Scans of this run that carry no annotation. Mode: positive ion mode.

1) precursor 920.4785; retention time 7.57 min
strong (>30%): 228.114 503.982 696.339 765.302 902.477 906.454 916.424 917.441 918.416 920.491
medium (5-30%): 147.081 175.113 234.152 248.132 258.129 273.156 282.151 374.860 375.210 554.256 560.254 565.957 590.371 607.238 651.273 875.425 903.445 904.372

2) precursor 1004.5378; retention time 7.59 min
strong (>30%): 775.373 776.361 934.403 935.421 936.428 986.432
medium (5-30%): 146.060 163.144 232.119 293.107 299.151 415.212 462.220 608.257 620.310 632.241 696.343 720.113 720.300 754.304 848.385 903.422 913.528 937.402 964.398 986.501 990.639 1002.494

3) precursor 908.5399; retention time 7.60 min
strong (>30%): 277.079 377.168 503.189 508.214 693.312 742.254 780.306 862.391 863.395 866.431 867.436 880.399 894.408 895.420
medium (5-30%): 213.183 359.158 411.192 458.178 553.228 643.279 649.329 675.304 724.246 812.338 844.375 845.365 876.412 906.448

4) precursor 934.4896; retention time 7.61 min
strong (>30%): 733.312 833.361 834.322 872.406 873.411 902.387 916.395 917.401 932.396
medium (5-30%): 576.194 660.278 671.309 734.314 772.316 835.345 874.411 884.374 890.383 891.393 903.385 904.385 915.365 918.398 918.451 919.410 920.436

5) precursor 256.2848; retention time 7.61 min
strong (>30%): 49.023 78.951 102.094 107.088 114.088 119.934 122.057 125.089 128.105 133.101 147.120 149.991 151.117 165.903 172.074 175.825 178.093 184.974 189.163 200.198 201.052 210.225 238.188 240.271 254.097

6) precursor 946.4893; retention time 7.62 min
strong (>30%): 165.127 180.103 188.094 189.122 226.948 272.025 276.170 282.114 349.094 379.209 494.202 503.240 562.313 599.826 610.256 653.278 664.313 668.365 764.811 812.419 874.402 895.051 926.489 930.424 942.436 943.446 944.432 944.499

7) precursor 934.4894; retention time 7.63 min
strong (>30%): 834.314 835.337 872.406 902.382 916.396 917.403 918.397 932.402
medium (5-30%): 108.091 715.295 733.312 734.307 747.324 748.713 764.240 772.311 802.310 804.301 833.357 837.348 840.359 848.332 873.412 890.384 891.385 904.385 913.509 920.398

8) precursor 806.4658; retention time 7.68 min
strong (>30%): 788.386 790.391
medium (5-30%): 116.071 188.105 198.109 220.929 226.123 227.092 229.122 244.133 249.084 306.171 339.190 361.179 364.220 390.203 391.204 446.209 559.262 756.350 784.393 785.400 789.390 791.389 792.385 794.403 802.403 803.435

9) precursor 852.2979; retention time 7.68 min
strong (>30%): 339.150 836.409 850.225 850.412
medium (5-30%): 95.053 111.046 307.125 382.181 397.156 432.251 471.188 486.250 621.291 650.280 650.330 651.267 653.278 696.176 794.165 814.255 816.249 817.255 832.401 834.406 836.852 837.401 838.416 849.048

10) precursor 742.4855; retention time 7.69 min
strong (>30%): 722.379 723.380 724.374
medium (5-30%): 95.000 114.054 169.102 173.115 180.101 183.061 231.111 279.184 298.214 310.185 324.194 342.209 354.229 360.171 378.186 381.180 388.200 390.196 495.250 610.375 619.304 725.385 726.370 728.350 740.388

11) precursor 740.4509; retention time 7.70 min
strong (>30%): 722.377 723.383 724.377
medium (5-30%): 164.106 216.137 237.136 312.122 360.171 362.219 378.181 379.190 413.288 493.248 494.247 495.246 610.389 617.305 690.352 725.378 726.379
weak (<5%): 116.072 124.040 170.119 298.217 304.148 310.119 388.204 553.332

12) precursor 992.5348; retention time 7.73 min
strong (>30%): 182.085 259.137 277.116 282.145 299.155 337.237 363.156 442.178 455.159 563.263 598.843 628.291 634.881 691.314 707.689 775.346 877.500 891.404 892.356 898.472 928.723 944.428 961.411 974.443 976.525 987.499 988.517 989.491

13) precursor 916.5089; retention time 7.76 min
strong (>30%): 894.403 895.400 896.404 912.419 913.432
medium (5-30%): 338.043 375.149 376.154 377.160 379.141 395.177 458.191 475.186 489.175 493.226 520.204 539.222 619.258 628.294 678.284 693.289 694.315 695.311 710.231 814.335 846.381 893.399 914.428

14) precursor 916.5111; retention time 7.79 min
strong (>30%): 675.290 894.398 895.401 912.425 913.426 914.437
medium (5-30%): 155.085 155.142 376.153 377.155 383.133 452.247 460.186 523.181 620.265 650.324 676.434 781.302 818.487 863.398 867.431 868.421 893.450 896.399 897.408 902.465 911.376 914.677

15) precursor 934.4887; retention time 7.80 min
strong (>30%): 932.397
medium (5-30%): 147.122 224.051 260.924 428.173 659.260 680.275 733.312 764.250 817.325 828.339 832.369 833.362 834.351 835.325 872.402 873.402 888.391 890.379 896.450 903.384 916.402 917.422 917.466 918.423 920.485 930.455 931.444

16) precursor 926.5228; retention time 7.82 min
strong (>30%): 345.143 363.157 395.178 489.184 539.211 625.274 643.281 693.316 794.321 827.361 876.407 877.415 878.404 880.453 908.431 909.437 922.005 923.006
medium (5-30%): 281.129 295.086 377.173 521.206 644.286 661.291 826.356 858.405 924.052 924.439

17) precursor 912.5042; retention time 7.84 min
strong (>30%): 892.411 893.415 894.409 910.441
medium (5-30%): 123.084 226.948 310.129 315.156 359.165 375.159 376.159 382.266 490.195 631.312 675.316 814.325 831.419 834.405 846.395 847.402 862.417 866.429 876.414 878.425 891.464 895.424 908.472 909.500

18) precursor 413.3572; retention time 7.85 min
strong (>30%): 211.155 214.756 217.110 219.176 230.857 237.173 309.936 313.208 313.259 315.263 319.243 325.186 327.836 369.234 370.316 373.264 376.312 393.249 393.327 396.178 410.939 411.383

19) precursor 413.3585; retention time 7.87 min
strong (>30%): 133.089 173.136 181.214 193.031 217.104 234.054 237.020 242.157 288.916 357.141 370.979 371.157 372.164 376.324 384.315 393.304 397.311 398.724 411.318

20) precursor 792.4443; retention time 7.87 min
strong (>30%): 651.264 686.359 722.338 723.342 790.358
medium (5-30%): 190.240 201.120 214.016 226.950 266.157 466.208 495.229 509.249 585.254 590.309 636.306 664.252 665.283 678.414 684.352 687.357 717.239 724.330 757.425 771.392 774.370 775.371 778.372

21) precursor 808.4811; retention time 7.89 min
strong (>30%): 790.403 791.407 792.411
medium (5-30%): 116.072 156.101 226.951 228.141 249.083 276.167 333.202 340.153 382.267 406.237 442.206 444.228 573.298 704.385 741.379 772.398 773.410 788.385 789.395 793.416 794.417 804.369 805.358 806.346 806.394

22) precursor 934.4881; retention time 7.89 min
strong (>30%): 932.398
medium (5-30%): 135.004 149.105 156.118 199.113 201.176 226.953 231.071 282.154 341.183 384.174 402.240 550.532 659.262 685.309 692.322 833.350 837.335 854.401 878.662 888.395 889.413 890.420 913.475 916.403 916.451 917.478 931.539

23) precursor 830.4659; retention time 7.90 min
strong (>30%): 116.068 119.051 226.946 246.155 263.963 265.959 267.109 288.917 321.146 322.218 427.087 429.232 465.211 470.194 479.094 608.267 611.291 651.266 653.273 657.295 794.414 795.426 810.230 810.432 811.419 812.235 828.378 828.391

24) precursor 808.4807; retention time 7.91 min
strong (>30%): 790.397 791.407 792.409
medium (5-30%): 116.072 153.129 226.950 228.135 246.154 260.166 267.106 299.162 362.246 390.206 408.251 575.292 673.473 723.899 742.366 772.378 773.391 774.384 788.389 789.384 793.416 794.410 796.426 804.363 806.389

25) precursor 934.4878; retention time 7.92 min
strong (>30%): 932.397
medium (5-30%): 158.963 167.092 226.954 400.199 431.201 489.203 568.203 610.242 616.258 626.291 663.191 686.334 693.291 713.283 713.720 733.297 833.376 834.320 872.448 874.420 888.429 905.997 914.459 916.412 922.500 930.440 931.464

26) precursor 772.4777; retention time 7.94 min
strong (>30%): 682.345 752.388 753.391 754.397 755.399
medium (5-30%): 116.074 138.087 193.138 299.157 314.177 334.160 335.164 336.156 368.216 413.232 467.231 650.313 662.330 683.349 684.343 685.357 714.354 715.369 750.366 756.398 756.475 757.397 770.390

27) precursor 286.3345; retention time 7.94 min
strong (>30%): 121.096 124.119 143.102 207.092 220.936 245.119 245.144 246.945 284.126 284.260 284.295 284.323

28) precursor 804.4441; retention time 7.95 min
strong (>30%): 408.216 665.278 788.384 789.392 790.399 802.364
medium (5-30%): 158.962 171.126 254.107 335.155 344.200 345.231 379.181 380.214 444.193 495.213 523.609 561.257 602.217 615.285 644.298 659.297 687.291 724.361 768.404 790.320 791.387 792.024

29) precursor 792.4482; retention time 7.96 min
strong (>30%): 339.156 636.308 651.267 748.347 756.401 776.386
medium (5-30%): 116.072 249.085 259.111 321.146 338.154 458.262 494.227 495.200 496.224 504.228 546.279 637.313 652.265 653.258 695.326 722.325 738.393 757.399 758.400 775.371 777.393 790.362

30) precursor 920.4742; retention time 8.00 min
strong (>30%): 161.019 246.118 290.192 293.203 330.286 458.264 579.041 599.284 603.292 648.242 659.272 661.300 693.349 738.908 747.323 748.321 749.323 818.357 820.378 862.566 904.432 908.426 917.442 918.400 918.482
medium (5-30%): 326.112 354.247 589.216

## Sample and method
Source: Cyanobacteria
Acquired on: maXis
Preparation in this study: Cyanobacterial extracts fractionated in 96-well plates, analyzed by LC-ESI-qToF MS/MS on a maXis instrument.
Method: LC-ESI-qToF MS/MS, maXis
Data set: Cyanobacteria
Repository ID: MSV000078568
